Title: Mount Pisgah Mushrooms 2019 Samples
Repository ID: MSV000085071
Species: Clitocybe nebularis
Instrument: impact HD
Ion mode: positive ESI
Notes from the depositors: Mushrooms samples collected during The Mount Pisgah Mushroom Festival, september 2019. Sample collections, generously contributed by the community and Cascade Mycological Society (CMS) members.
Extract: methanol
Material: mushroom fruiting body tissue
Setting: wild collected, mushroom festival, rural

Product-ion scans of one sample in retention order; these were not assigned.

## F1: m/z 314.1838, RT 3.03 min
314.1802 19
299.1621 73
297.1107 35
297.0739 40
279.0624 18
273.1083 34
270.0805 14
269.0773 95
255.0985 18
254.1597 26
252.0714 15
251.0662 62
223.0687 57
223.0327 20
199.0303 34
185.0809 26
184.0681 17
177.0799 14
171.0335 24
159.0679 15
144.0556 14
105.0410 100

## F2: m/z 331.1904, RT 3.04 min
331.1905 100
329.1745 18
315.1581 1
232.1351 1
231.1316 10
231.0963 1
229.1154 1
227.1217 5
225.1057 1
213.1196 1
209.1102 5
207.0940 1
185.0782 1
184.0894 1
127.0602 1
109.0472 4
106.0444 5
105.0408 62
105.0188 1
103.0250 3
79.0215 2
77.0054 1

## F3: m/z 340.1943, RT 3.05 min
340.1939 4
338.1772 4
338.1500 3
296.2023 15
285.1819 4
268.1746 3
267.1708 15
237.1240 13
223.0900 3
195.0944 3
187.0749 3
186.0820 16
185.0771 100
170.0524 3
163.1007 2
144.0562 7
129.0020 3
128.0097 3
127.0058 57
125.9974 22
121.0363 2
105.0407 19

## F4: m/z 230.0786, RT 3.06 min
228.0671 32
214.0897 7
210.0536 17
186.0841 10
186.0531 20
185.0469 8
170.0585 14
144.0402 27
143.0052 7
141.0496 5
128.0100 5
127.0056 100
125.9976 6
123.0917 5
119.0581 7
110.0314 20
105.0406 27
103.0252 5
100.0469 6
99.9916 11
93.0394 8
91.0230 8

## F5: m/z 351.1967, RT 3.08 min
351.1970 100
349.2003 2
277.1662 2
249.0885 2
233.1403 2
232.1351 14
231.1321 96
214.1250 2
213.1206 8
185.0779 3
164.0475 4
144.0556 2
127.0590 2
127.0059 2
122.0415 4
121.0376 56
109.0475 3
106.0447 3
105.0407 29
103.0248 6
93.0395 4
91.0235 3

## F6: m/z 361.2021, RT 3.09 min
361.2028 100
359.1859 5
343.1558 4
333.2073 6
247.1273 12
239.1217 4
232.1346 3
231.1325 28
229.1174 4
195.0928 5
186.0829 4
185.0771 16
159.0596 3
144.0563 2
133.0060 12
127.0062 5
125.9979 5
125.0441 4
106.0438 5
105.0409 63
103.0252 3
95.0289 3

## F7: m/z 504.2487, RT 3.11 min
504.2491 13
502.2536 1
501.2566 1
462.2601 3
461.2627 12
460.2578 39
402.1856 2
401.1815 5
275.1502 2
230.0782 3
229.0707 3
187.0764 4
186.0833 21
185.0773 100
184.0697 2
170.9999 1
143.0030 1
127.0059 6
125.9976 4
120.0530 1

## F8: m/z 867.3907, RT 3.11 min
436.1896 7
435.1934 24
434.1895 100
371.1534 3
360.1573 6
359.1541 27
308.0791 3
307.1414 3
306.1447 9
305.1407 52
289.1246 4
288.1280 12
287.1296 63
233.0441 2
203.1111 2
202.1067 18
180.0304 2
179.0275 28
161.9992 6
160.0642 2
159.0609 22
127.0850 5

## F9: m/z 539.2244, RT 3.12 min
503.2020 20
456.1817 14
455.1786 49
360.1376 10
256.0659 16
248.1152 21
238.0541 35
234.0271 10
226.0541 8
209.0450 14
208.0415 100
194.0615 11
192.0464 9
188.0168 17
176.0492 10
164.0478 8
159.0604 64
142.0250 9
130.0235 14
127.0853 8
122.0000 14
96.9978 10

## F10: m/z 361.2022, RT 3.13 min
361.2028 100
359.1838 1
359.1559 1
343.1910 1
273.1101 1
257.1333 2
255.0963 1
247.1301 2
240.1227 1
239.1221 6
229.1157 1
209.1095 4
199.1026 1
195.0928 2
185.0785 1
139.0250 2
125.0442 2
106.0441 3
105.0408 37
103.0245 2
95.0291 1
79.0220 1

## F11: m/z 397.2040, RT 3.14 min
397.2046 100
395.2331 10
395.1518 8
382.1945 5
379.2138 3
319.1678 3
279.0988 7
270.0998 7
263.1071 4
260.1147 3
257.1315 6
225.0742 5
215.1000 10
201.0810 3
186.0844 5
185.0774 9
184.0683 3
144.0558 10
127.0070 4
121.0374 3
106.0445 6
105.0407 48

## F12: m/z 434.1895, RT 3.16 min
432.2474 12
432.2070 11
431.2476 11
401.2368 34
359.1502 10
315.0875 11
313.2007 33
287.1298 23
282.1763 11
281.1716 30
258.0944 25
218.0993 9
202.1060 17
200.0655 14
186.0855 17
185.0771 18
179.0272 20
161.9991 28
159.0605 100
130.0225 15
121.0380 34
105.0409 24

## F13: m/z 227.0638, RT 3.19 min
227.0638 2
213.0473 3
207.1675 1
195.0360 2
186.0535 5
185.0500 53
168.9904 3
168.0418 10
167.0379 100
144.0559 1
141.0275 2
140.0242 15
127.0063 2
121.0732 1
107.0213 1
105.0408 5

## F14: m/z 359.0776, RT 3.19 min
357.2084 11
357.1762 6
273.0360 54
255.0244 22
246.0438 14
245.0397 100
228.0299 6
227.0272 52
199.0309 27
196.0895 5
195.0941 6
186.0846 8
185.0778 17
171.0336 13
168.1161 10
145.0588 7
144.0565 23
137.0339 12
127.0049 7
125.9975 7
106.0446 10
105.0409 46

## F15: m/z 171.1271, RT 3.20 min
171.1267 21
156.0680 1
143.0602 2
142.0542 1
141.0432 1
129.0412 1
128.0364 2
123.0921 1
115.0271 1
107.0581 2
105.0409 1
98.9737 1
95.0549 2
93.0404 2
91.0229 2
89.0405 17
83.0536 21
83.0211 1
81.0368 2
77.0050 2
73.0139 3
72.0107 100

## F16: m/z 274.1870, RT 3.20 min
274.1869 15
255.1347 1
232.1641 2
215.1091 8
186.0847 2
185.0766 2
150.1050 1
145.0779 2
144.0776 13
129.0516 2
127.0066 2
125.9983 1
119.0585 1
113.0683 3
105.0409 5
99.0139 1
95.0540 1
95.0303 1
86.0005 4
85.0693 1
84.9968 100

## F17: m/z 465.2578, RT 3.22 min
463.2791 30
463.2393 40
462.2520 17
462.2301 16
447.2482 25
422.2691 25
421.2641 25
420.2619 60
335.1899 40
295.1749 29
230.0773 20
229.0693 17
186.0835 53
185.0772 100
184.0689 21
169.1001 18
156.0546 16
151.0882 17
127.0062 57
120.0528 19
105.0410 40
86.0653 19

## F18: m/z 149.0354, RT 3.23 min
149.0356 100
147.0200 20
122.0410 2
121.0377 22
119.0226 5
106.0190 3
105.0405 3
105.0158 35
103.0255 2
96.0213 1
95.0184 20
94.0429 2
93.0391 27
92.0272 5
91.0233 80
78.0118 5
77.0059 50
65.0049 3

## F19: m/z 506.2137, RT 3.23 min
431.1782 8
288.1304 4
287.1290 30
245.0443 5
202.1069 23
202.0517 4
201.0688 7
186.0842 4
185.0770 7
179.0274 27
170.0190 5
170.0096 4
161.9991 24
160.0637 9
159.0608 100
156.0424 4
143.9869 4
142.0252 31
127.0858 14
114.0272 9
99.0503 5
75.9883 5

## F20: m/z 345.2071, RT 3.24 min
345.2073 100
343.1920 10
329.1756 3
309.0745 1
297.1472 1
241.1395 3
232.1353 2
231.1322 14
229.1151 2
223.1263 3
213.1195 3
195.1197 1
193.0779 1
186.0854 1
185.0793 3
130.0599 2
127.0060 1
109.0473 4
106.0444 3
105.0408 51
103.0251 2
79.0209 1

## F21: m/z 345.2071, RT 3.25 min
345.2073 100
343.1913 14
329.1772 1
327.1951 1
241.1379 5
239.1223 1
232.1366 1
231.1323 6
229.1172 1
224.1302 1
223.1264 4
221.1106 1
213.1194 2
186.0827 1
185.0778 1
127.0603 1
109.0473 2
106.0441 3
105.0409 38
103.0246 2
79.0215 1
70.0311 1

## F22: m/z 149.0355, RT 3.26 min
149.0357 100
147.0207 23
132.0307 2
121.0380 14
119.0225 5
117.0416 4
107.0411 2
107.0207 4
106.0179 3
105.0401 6
105.0152 31
103.0267 3
95.0185 20
94.0442 4
93.0395 30
91.0233 67
84.0165 2
79.0206 4
78.0121 4
77.0059 52
65.0020 2
64.9429 2

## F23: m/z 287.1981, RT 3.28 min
287.1985 100
269.1879 1
183.1287 6
166.1198 2
165.1160 16
163.1256 1
152.1067 2
137.0808 2
122.0563 4
109.0471 1
106.0444 8
105.0409 98
103.0247 6
84.9968 1
79.0213 4
77.0056 1

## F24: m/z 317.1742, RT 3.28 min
317.1742 18
315.1586 2
301.1687 2
300.1662 10
299.1627 66
281.1516 1
269.1510 2
257.1136 4
231.1317 7
196.0965 2
195.0930 19
178.0842 1
177.0806 12
171.0547 2
153.0421 6
135.0298 3
109.0475 3
106.0443 7
105.0408 100
103.0246 5
79.0218 3
77.0063 1

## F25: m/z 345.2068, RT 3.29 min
345.2072 100
343.1911 18
343.1520 2
329.1759 10
275.0645 2
241.1373 5
231.1320 3
225.1097 1
223.1257 7
213.0834 2
195.0935 1
193.0768 2
186.0843 2
185.0772 3
144.0563 2
127.0047 2
109.0477 4
106.0443 6
105.0408 69
103.0250 4
79.0209 3
70.0318 2

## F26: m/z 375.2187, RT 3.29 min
375.2191 100
373.2375 2
373.1982 4
357.1731 2
343.1908 3
319.1694 8
293.1186 3
261.1441 2
257.1144 2
239.1223 4
229.0705 3
209.1106 3
195.0928 3
186.0821 14
185.0773 80
170.0527 4
159.0605 2
127.0058 8
125.9978 18
106.0445 2
105.0408 41
103.0258 2

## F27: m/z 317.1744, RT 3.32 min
317.1710 12
315.1921 14
315.1629 9
300.1694 7
299.1613 34
269.0776 8
243.0735 8
227.0991 8
225.0633 8
195.0936 11
185.0788 11
163.0879 7
159.0939 8
157.0772 9
147.0562 7
145.0778 7
133.0756 9
131.0590 9
121.0736 7
106.0432 8
105.0408 100
86.0651 7

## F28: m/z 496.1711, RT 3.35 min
389.1073 6
335.0961 12
303.0663 15
234.0581 6
233.0649 17
232.0620 100
220.0604 6
215.0305 38
201.0178 6
200.0330 25
191.0312 8
186.0848 8
185.0772 11
176.0078 15
174.0156 12
173.0182 8
169.0206 9
168.0580 7
167.0510 12
156.0573 6
129.0420 6
111.9934 26

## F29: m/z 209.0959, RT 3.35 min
175.0175 5
160.0520 6
151.1252 3
149.0365 3
148.0514 8
147.0209 5
133.0739 3
130.0401 6
129.0061 6
127.0048 4
121.0744 3
107.0563 4
106.0437 15
105.0406 100
105.0149 7
104.0310 3
103.0252 20
95.0193 3
91.0235 4
81.0378 3
79.0227 9
77.0054 5

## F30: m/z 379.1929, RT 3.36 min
379.1929 100
377.2259 4
377.1773 10
319.1754 1
288.1330 1
275.1243 4
257.1125 3
232.1353 2
231.1318 11
229.1160 2
213.1175 1
186.0841 3
185.0772 4
159.0599 1
131.0225 1
127.0055 2
109.0479 3
107.0209 2
106.0443 3
105.0406 40
103.0250 4
79.0221 2

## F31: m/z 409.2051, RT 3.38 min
409.2055 100
407.1976 12
287.1240 3
277.0823 4
273.1099 4
269.1716 7
261.1433 7
259.0724 3
230.0809 6
225.0909 5
204.1124 6
203.1074 6
186.0869 11
185.0774 12
184.0715 3
159.0958 3
144.0559 10
140.0901 4
139.0876 5
127.0059 7
106.0441 4
105.0408 40

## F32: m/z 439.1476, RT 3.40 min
437.2014 100
436.2643 1
380.1941 1
379.1922 5
362.1859 3
361.1824 11
289.1418 6
277.0827 6
259.0707 6
258.1191 1
257.1137 6
241.0592 4
223.0475 1
186.0856 2
185.0773 3
176.0077 2
131.0233 2
127.0067 1
109.0470 1
106.0448 2
105.0409 32
103.0243 2

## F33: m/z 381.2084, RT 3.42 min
381.2091 100
379.2357 5
379.1944 12
364.2759 3
364.2015 11
363.1980 45
345.1874 3
317.1879 2
290.1988 3
268.1392 4
262.1320 5
259.1273 4
250.1285 4
249.1234 11
230.0777 2
186.0852 5
185.0773 8
184.0685 3
144.0546 2
127.0063 4
125.9980 2
105.0411 26

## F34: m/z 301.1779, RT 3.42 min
301.1783 100
288.1824 5
231.1322 3
203.0506 2
197.1090 10
188.1246 2
187.1015 11
177.0327 5
175.1144 7
175.0902 4
174.1055 2
171.0959 3
161.0973 2
149.0731 3
145.0765 2
133.0759 3
131.0595 2
119.0582 2
106.0441 6
105.0408 90
103.0246 5
79.0213 3

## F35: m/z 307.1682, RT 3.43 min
307.1685 32
305.2174 47
305.1257 36
304.2142 9
292.2144 43
290.1971 12
289.1691 6
272.1874 7
259.1161 6
203.0509 40
189.0339 27
185.0842 12
178.0366 9
177.0328 100
174.0341 5
163.0533 5
161.0369 7
149.0352 5
145.0406 6
138.1023 9
136.9982 11
105.0408 59

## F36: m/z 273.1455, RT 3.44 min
255.1339 4
189.0533 4
188.0499 52
186.0844 11
185.0771 8
170.0387 13
159.0934 4
159.0662 5
147.0393 8
146.0356 100
144.0560 29
143.0485 7
142.0409 5
132.0543 4
130.0394 7
127.0059 34
125.9974 4
118.0376 31
117.0414 5
105.0406 21
91.0233 4
69.0355 6

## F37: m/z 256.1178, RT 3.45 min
254.1570 20
238.0888 21
237.0849 71
222.0661 100
221.0632 26
198.1048 29
185.0498 68
167.0380 95
155.0615 23
146.0355 81
144.0566 36
140.0242 24
139.0237 41
127.0061 33
121.0376 30
121.0130 41
118.0372 47
106.0439 30
105.0414 93
97.0098 19
93.0391 24
91.0244 20

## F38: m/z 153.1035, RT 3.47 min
153.1020 23
136.0938 10
135.0903 53
119.0335 10
111.0519 16
109.0730 38
109.0363 10
107.0568 51
105.0410 30
105.0154 31
97.0357 39
95.0554 28
95.0195 31
93.0400 65
91.0238 79
83.0541 8
82.0402 8
81.0380 56
79.0216 100
77.0062 32
69.0371 23
67.0197 46

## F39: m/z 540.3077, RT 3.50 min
540.3152 4
498.3275 15
497.3195 22
496.3164 65
494.3026 5
481.2324 5
453.2365 6
439.2432 8
438.2446 30
437.2415 100
435.2248 3
419.2304 6
294.2018 3
293.1985 15
293.1194 4
275.1863 3
223.1159 5
211.1140 3
186.0848 4
185.0773 6
145.0184 5
127.0058 20

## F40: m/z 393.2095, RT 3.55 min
393.2094 100
391.2461 4
391.2018 10
377.2702 2
373.1923 3
335.1991 4
334.1905 3
333.1857 9
318.1946 2
317.1895 11
289.1407 3
230.0777 3
213.1203 4
186.0856 9
185.0783 5
184.0679 4
178.0646 7
132.0557 4
127.0064 6
121.0371 2
106.0438 4
105.0410 46

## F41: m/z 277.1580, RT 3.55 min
277.1568 63
275.1464 3
186.0868 4
185.0777 4
173.0841 6
164.1281 5
163.1254 4
159.0920 3
159.0576 3
147.0573 4
145.0761 3
131.0589 3
127.0059 9
121.0735 4
109.0725 3
107.0560 3
106.0439 5
105.0408 100
103.0248 7
95.0546 3
93.0397 4
79.0218 4

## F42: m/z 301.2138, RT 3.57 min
301.2147 100
259.1286 2
253.0814 3
241.1186 2
235.0696 2
207.0736 2
197.1450 7
185.1126 2
183.0343 2
180.1363 2
179.1328 15
166.1239 2
155.0376 2
151.0976 2
147.0925 1
137.0455 3
133.0748 2
131.0596 2
106.0443 6
105.0409 81
103.0246 5
79.0215 2

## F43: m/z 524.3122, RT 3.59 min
524.3050 4
522.3107 4
482.3248 7
481.3243 26
480.3211 78
478.3064 4
465.2367 3
423.2461 9
422.2485 29
421.2454 100
419.2284 4
404.2384 8
403.2340 32
385.2237 5
281.1192 3
230.0777 4
210.0937 4
209.0920 21
186.0844 13
185.0772 26
145.0185 8
127.0061 21

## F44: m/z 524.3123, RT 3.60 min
524.3107 3
482.3243 8
481.3243 31
480.3206 90
423.2491 7
422.2482 25
421.2451 83
419.2298 4
404.2371 8
403.2341 31
385.2237 4
281.1181 5
277.2038 4
231.0825 4
230.0788 24
209.0920 18
187.0839 5
186.0841 48
185.0774 100
145.0187 8
127.0061 31
125.9975 5

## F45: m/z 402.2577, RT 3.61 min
402.2566 100
400.2527 4
340.1817 2
329.1555 1
301.1918 1
300.1831 4
259.1573 2
258.1553 7
237.0865 2
230.0815 2
213.1494 1
212.1466 6
186.0850 6
185.0766 2
167.0858 1
147.0887 1
130.0229 1
127.0063 4
121.0733 1
109.0728 2
107.0567 2
105.0409 8

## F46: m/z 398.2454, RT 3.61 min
396.2640 36
396.2265 31
395.2321 15
380.2675 30
379.2802 18
285.1709 14
284.1705 62
281.0788 15
258.1520 24
230.0775 22
226.1261 86
212.1459 34
202.1030 31
196.1504 28
186.0845 64
185.0768 48
184.0692 18
180.1184 18
144.0559 17
127.0057 36
112.0478 50
105.0406 100

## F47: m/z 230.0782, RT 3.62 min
214.0899 3
186.0864 6
185.0622 5
170.0502 3
145.0760 4
144.0414 14
143.0031 9
131.0602 3
129.0018 3
128.0073 7
127.0059 100
123.0901 4
119.0583 3
107.0555 3
105.0409 18
103.0247 3
99.9917 11
95.0313 3
91.0232 4
81.0369 3
79.0214 3
69.0234 4

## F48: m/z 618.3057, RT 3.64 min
558.0147 14
540.0055 39
477.9845 13
475.9913 10
471.2477 7
453.2355 14
415.9630 9
393.9638 8
361.2264 11
308.0771 11
299.1279 17
294.2002 18
293.1980 100
279.1793 16
275.1866 14
230.0781 9
209.0990 25
186.0838 13
185.0771 12
179.0266 14
177.0111 13
163.0888 10

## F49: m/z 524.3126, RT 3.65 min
522.3141 3
482.3237 6
481.3242 17
480.3207 50
478.3065 4
465.2375 6
423.2464 8
422.2494 28
421.2454 100
419.2310 5
404.2388 2
403.2348 8
295.2130 5
277.2021 2
263.1079 2
249.0901 3
230.0787 2
186.0836 12
185.0773 42
145.0178 4
127.0056 14
125.9983 3

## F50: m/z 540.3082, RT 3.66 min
538.2897 3
537.2778 2
498.3231 4
497.3193 13
496.3159 35
496.2605 3
495.3033 3
494.3012 10
438.2449 2
437.2397 8
437.1858 2
436.2306 3
435.2242 8
419.2306 4
187.0754 4
186.0825 18
185.0773 100
184.0695 3
170.9998 2
145.0187 11
127.0059 17
125.9978 5

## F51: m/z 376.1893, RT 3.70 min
374.2352 10
374.1889 14
362.2606 25
359.2002 6
358.1978 33
357.1942 100
344.2492 28
340.1861 6
339.1832 19
332.1953 7
317.1978 12
257.1128 16
246.1544 5
228.1411 4
206.1712 10
186.0851 18
185.0777 16
184.0686 15
155.0791 6
127.0046 6
121.0736 5
105.0406 17

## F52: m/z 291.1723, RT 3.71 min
291.1725 86
289.1648 2
247.1529 2
229.1409 4
211.1297 2
187.1019 13
173.1114 2
171.0946 2
159.0928 3
147.0921 2
145.0764 3
133.0751 2
131.0595 3
121.0739 2
121.0378 2
119.0575 2
107.0566 2
106.0446 6
105.0407 100
105.0170 2
103.0249 6
79.0217 5

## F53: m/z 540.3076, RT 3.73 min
540.3072 6
498.3199 9
497.3190 34
496.3164 100
495.3025 3
494.3003 9
439.2421 3
438.2430 10
437.2404 33
436.2285 3
435.2247 12
421.2339 2
420.2327 9
419.2299 30
401.2186 6
293.1973 3
186.0853 5
185.0773 4
171.0004 2
145.0183 30
143.0024 3
127.0059 33

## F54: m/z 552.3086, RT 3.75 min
550.3464 7
550.3133 8
511.3286 6
510.3283 22
509.3203 32
508.3166 100
506.3329 5
490.3044 5
451.2576 18
449.2429 7
431.2311 18
361.2260 7
307.1373 5
305.2005 13
303.2188 6
230.0780 15
221.1354 23
186.0847 30
185.0770 39
184.0694 17
145.0183 17
127.0056 18

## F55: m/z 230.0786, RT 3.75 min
212.0889 9
189.1305 6
185.0951 4
184.0910 21
182.0748 4
172.0892 7
169.0666 6
168.0588 2
167.0625 3
155.0612 2
144.0403 5
127.0060 23
117.0419 5
115.0260 3
106.0436 6
105.0407 100
105.0172 2
103.0254 11
99.9916 3
91.0227 2
79.0218 6
77.0059 3

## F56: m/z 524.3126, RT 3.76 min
524.3132 3
483.3282 2
482.3264 10
481.3240 32
480.3211 100
478.3061 3
465.2368 2
437.2411 2
423.2467 7
422.2488 27
421.2456 95
419.2297 2
403.2340 3
295.2145 2
277.2025 3
255.1009 7
237.0893 8
210.0952 2
209.0922 14
185.0771 2
145.0185 11
127.0060 17

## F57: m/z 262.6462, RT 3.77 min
237.0898 4
230.0786 31
209.0928 9
187.0879 5
186.0851 56
185.0775 12
175.1267 4
171.0003 19
161.1093 5
152.9883 6
147.0923 5
143.0029 6
133.0758 6
128.0087 7
127.0060 100
123.0902 4
119.0586 6
107.0562 5
105.0408 7
95.0552 5
93.0394 4
81.0371 5

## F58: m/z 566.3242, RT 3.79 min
524.3352 8
523.3353 27
522.3334 79
505.3247 8
504.3217 26
445.2461 11
320.2188 23
319.2155 100
308.2218 6
282.1865 6
231.0817 7
230.0786 65
222.1789 8
212.1031 20
205.1396 6
199.0941 33
186.0848 41
185.0766 37
184.0695 61
166.1114 6
145.0185 6
127.0057 14

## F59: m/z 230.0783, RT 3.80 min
214.0881 2
186.0849 7
169.0795 2
152.9884 2
147.0925 2
145.0754 2
144.0406 5
143.0026 10
133.0750 2
131.0600 3
129.0022 4
128.0086 5
127.0061 100
125.9988 3
115.0042 2
106.0429 2
105.0409 13
99.9921 9
94.0220 3
69.0225 3
68.0150 2
67.0078 2

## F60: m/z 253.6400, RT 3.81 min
230.0778 13
197.1120 6
195.0977 8
186.0852 35
185.0779 22
161.1102 8
159.0923 11
145.0776 12
135.0924 6
133.0748 10
131.0593 6
128.0070 8
127.0059 100
125.9982 7
123.0898 10
121.0738 7
119.0590 11
107.0557 10
105.0401 11
95.0546 10
93.0400 6
81.0366 14
